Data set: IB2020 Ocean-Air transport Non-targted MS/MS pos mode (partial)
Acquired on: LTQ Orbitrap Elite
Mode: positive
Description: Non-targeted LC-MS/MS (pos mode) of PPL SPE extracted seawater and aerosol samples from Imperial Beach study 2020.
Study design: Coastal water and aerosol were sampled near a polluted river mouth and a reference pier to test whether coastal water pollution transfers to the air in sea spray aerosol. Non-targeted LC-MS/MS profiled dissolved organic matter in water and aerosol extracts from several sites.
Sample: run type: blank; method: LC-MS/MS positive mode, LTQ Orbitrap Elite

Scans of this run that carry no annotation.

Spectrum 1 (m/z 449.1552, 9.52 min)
444.1491 (11), 426.1387 (15), 421.1334 (100), 403.1225 (33), 385.1099 (4), 383.0966 (15), 367.0987 (3)

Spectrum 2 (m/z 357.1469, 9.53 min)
357.1472 (100), 327.1772 (26), 297.1680 (2), 259.2047 (1), 185.1533 (1)

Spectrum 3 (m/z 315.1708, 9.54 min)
315.1702 (100), 186.1644 (3), 181.0861 (2), 170.0853 (63), 154.1081 (33), 153.1019 (3), 114.9608 (3)

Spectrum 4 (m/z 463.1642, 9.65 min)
463.1660 (9), 458.1653 (57), 440.1540 (57), 435.1491 (100), 422.1404 (7), 417.1382 (25), 415.1223 (3), 403.1938 (4), 397.1134 (16), 381.1243 (3), 379.1016 (7)

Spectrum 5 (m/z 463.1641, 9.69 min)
463.1594 (6), 458.1651 (41), 440.1540 (38), 435.1492 (100), 433.2018 (4), 422.1447 (5), 417.1385 (27), 415.1211 (4), 403.1926 (3), 397.1122 (27), 395.0954 (3), 379.1034 (8)

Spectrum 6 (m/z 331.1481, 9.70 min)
331.1471 (100), 234.1126 (6), 202.1417 (58), 186.1647 (31), 182.0646 (2), 179.0530 (34), 170.0855 (35), 164.0010 (49), 154.1082 (29), 148.0229 (2), 145.9901 (14)

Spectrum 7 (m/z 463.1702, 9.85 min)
463.1721 (3), 458.1652 (19), 440.1543 (24), 435.1494 (100), 417.1384 (25), 397.1126 (13), 381.1142 (3)

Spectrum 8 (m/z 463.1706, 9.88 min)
458.1646 (13), 440.1539 (15), 435.1490 (100), 417.1382 (32), 415.1229 (3), 399.1259 (4), 397.1121 (14), 381.1148 (4)

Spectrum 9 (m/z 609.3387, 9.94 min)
609.3379 (100)

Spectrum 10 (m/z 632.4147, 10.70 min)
540.6154 (6), 517.5663 (6), 459.4680 (6), 385.1751 (15), 268.1628 (6), 264.1667 (10), 263.1637 (88), 219.1368 (13), 207.1009 (100), 197.8379 (6), 177.1269 (72), 143.8987 (6), 87.0436 (15), 75.0889 (6)

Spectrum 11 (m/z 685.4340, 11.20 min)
685.4335 (100), 670.4078 (1)

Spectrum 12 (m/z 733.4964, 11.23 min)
592.9695 (3), 477.3152 (7), 399.8848 (3), 364.8192 (3), 206.1997 (3), 191.2436 (3), 169.0466 (8), 149.9861 (3), 70.0478 (17), 70.0419 (5), 69.0444 (100), 58.9641 (3)

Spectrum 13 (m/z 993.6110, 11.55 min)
993.6078 (100), 882.4752 (4), 881.4722 (4), 735.4176 (5), 682.3781 (5), 681.3787 (11), 536.3221 (6), 535.3222 (18), 482.2784 (4), 481.2759 (21), 401.2165 (4), 313.2362 (11), 201.1126 (4), 129.0541 (3)

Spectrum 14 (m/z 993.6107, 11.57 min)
993.6088 (100), 833.8921 (5), 735.4149 (10), 681.3712 (14), 627.4438 (6), 535.3183 (15), 491.4733 (5), 481.2723 (19), 333.3429 (5), 313.2348 (9), 302.0379 (8), 203.8941 (5), 131.9218 (5), 109.9033 (6)

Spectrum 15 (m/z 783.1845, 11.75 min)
783.1832 (100), 775.0122 (1), 766.1587 (1), 654.8744 (2), 504.9482 (1), 472.2617 (1), 373.9908 (1), 280.9976 (1), 229.0014 (2), 87.0437 (1), 72.9396 (1)

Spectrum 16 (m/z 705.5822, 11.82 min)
705.5716 (100), 533.3800 (10), 517.4529 (3), 517.3868 (13), 495.4022 (2), 453.2966 (2), 421.2173 (12), 349.1609 (2), 286.2745 (3), 241.0251 (2), 211.9076 (2), 211.0934 (5), 195.0982 (5), 59.0556 (2)

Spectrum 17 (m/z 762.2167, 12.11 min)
417.0346 (25), 363.0230 (27), 362.0249 (28), 361.0252 (68), 360.0273 (32), 359.0278 (30), 302.0591 (29), 301.0586 (100), 300.0616 (50), 299.0615 (77), 241.0914 (29), 239.0948 (41), 167.0552 (57), 91.0569 (45)

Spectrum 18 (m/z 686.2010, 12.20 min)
361.0252 (100), 360.0279 (49), 359.0274 (93), 357.0666 (32), 356.0690 (19), 355.0695 (34), 299.0604 (30), 285.0094 (15), 241.0915 (17), 240.0957 (15), 239.0943 (45), 225.0423 (32), 167.0550 (40), 91.0569 (43)

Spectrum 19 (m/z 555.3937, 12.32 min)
555.3892 (20), 315.1766 (100), 314.1834 (53), 313.1801 (32), 263.1971 (7)

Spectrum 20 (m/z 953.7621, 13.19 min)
953.7614 (100), 836.5125 (6), 479.6614 (10), 457.6628 (6), 328.2136 (6), 292.8388 (6), 142.0134 (6), 112.1356 (6), 110.9140 (6), 105.9394 (5), 84.0402 (6), 82.0317 (5), 58.9562 (5)

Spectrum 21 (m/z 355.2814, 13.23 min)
355.2808 (100), 339.0365 (1), 304.9995 (1), 303.0193 (12), 286.9881 (5), 285.0090 (18), 268.9776 (7), 114.0730 (5), 109.0677 (1), 91.0569 (24), 82.9448 (1), 73.0464 (2)

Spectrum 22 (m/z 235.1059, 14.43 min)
235.1056 (100), 229.9262 (3), 224.9273 (3), 154.9901 (2), 151.0386 (48), 131.9739 (5), 113.9632 (4), 111.0532 (18)

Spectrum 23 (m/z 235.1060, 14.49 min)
235.1057 (100), 229.9272 (3), 224.9273 (4), 211.9291 (2), 154.9903 (2), 151.0387 (48), 131.9740 (5), 113.9638 (3), 111.0533 (17)

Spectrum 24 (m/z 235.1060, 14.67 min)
235.1055 (100), 229.9262 (5), 224.9270 (3), 151.0386 (50), 131.9738 (5), 113.9632 (3), 111.0532 (17)

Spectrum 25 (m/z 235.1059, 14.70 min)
235.1056 (100), 229.9271 (3), 224.9270 (2), 151.0386 (49), 131.9738 (5), 113.9629 (3), 111.0532 (16)

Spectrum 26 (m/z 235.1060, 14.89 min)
235.1058 (100), 229.9270 (4), 224.9271 (2), 151.0388 (46), 131.9741 (4), 113.9636 (2), 111.0534 (16)

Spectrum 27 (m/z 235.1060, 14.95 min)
235.1057 (100), 229.9274 (3), 224.9269 (2), 151.0387 (48), 131.9741 (5), 113.9633 (2), 111.0533 (17)
